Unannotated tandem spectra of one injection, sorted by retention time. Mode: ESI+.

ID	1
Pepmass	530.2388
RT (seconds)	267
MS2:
(182.0951, 5)
(183.1011, 19)
(184.0879, 13)
(197.1162, 7)
(224.1095, 8)
(225.1124, 100)
(226.1151, 15)

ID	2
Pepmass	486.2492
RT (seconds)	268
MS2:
(196.1116, 12)
(197.1178, 100)
(198.1213, 13)

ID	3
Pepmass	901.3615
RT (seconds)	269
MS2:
(129.0992, 5)
(177.0818, 4)
(266.1543, 5)
(449.1900, 7)
(477.1699, 4)
(589.1937, 4)
(606.7695, 5)
(777.3232, 5)
(837.4268, 5)
(901.3633, 100)

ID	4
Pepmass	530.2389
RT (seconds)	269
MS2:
(183.1028, 30)
(184.0875, 8)
(224.1066, 10)
(225.1131, 100)
(226.1161, 16)

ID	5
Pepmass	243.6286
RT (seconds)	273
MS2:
(116.0478, 7)
(144.0441, 14)
(172.0396, 27)
(182.0962, 22)
(183.1025, 98)
(184.1056, 14)
(196.1127, 17)
(197.1176, 100)
(198.1200, 15)
(200.1071, 10)

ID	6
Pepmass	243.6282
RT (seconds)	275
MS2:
(144.0443, 19)
(172.0380, 23)
(173.0425, 8)
(181.0876, 15)
(182.0942, 33)
(183.1029, 100)
(184.1042, 26)
(196.1138, 10)
(197.1193, 63)
(198.1197, 12)

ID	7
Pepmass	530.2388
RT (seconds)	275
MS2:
(142.9378, 5)
(183.1037, 21)
(184.0853, 9)
(197.1176, 8)
(224.1063, 5)
(225.1134, 100)
(226.1192, 11)
(241.1073, 7)
(331.0840, 4)

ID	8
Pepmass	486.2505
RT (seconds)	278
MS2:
(196.1107, 12)
(197.1181, 100)
(198.1215, 15)

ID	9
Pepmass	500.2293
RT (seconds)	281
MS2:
(196.1115, 4)
(197.1185, 28)
(198.1204, 6)
(210.0929, 4)
(210.1275, 5)
(211.0973, 33)
(211.1336, 100)
(212.1010, 6)
(212.1369, 17)

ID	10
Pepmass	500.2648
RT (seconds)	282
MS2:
(196.1119, 4)
(197.1182, 36)
(198.1214, 5)
(210.1275, 9)
(211.1336, 100)
(212.1370, 15)
(500.2644, 22)

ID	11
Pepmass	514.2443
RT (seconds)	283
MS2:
(183.1025, 29)
(184.0869, 8)
(224.1069, 8)
(225.1128, 100)
(226.1162, 13)

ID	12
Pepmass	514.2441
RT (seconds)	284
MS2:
(183.1028, 35)
(184.0862, 7)
(224.1067, 13)
(225.1128, 100)
(226.1159, 14)

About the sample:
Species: Mus musculus
MS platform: impact
Method: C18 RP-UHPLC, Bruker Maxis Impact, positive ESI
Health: healthy
Material: caecum tissue
Extract: methanol-water (1:1)
Data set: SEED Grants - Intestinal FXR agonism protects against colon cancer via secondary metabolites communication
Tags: SEED Grants, Mouse, GNPS, Metabolomics
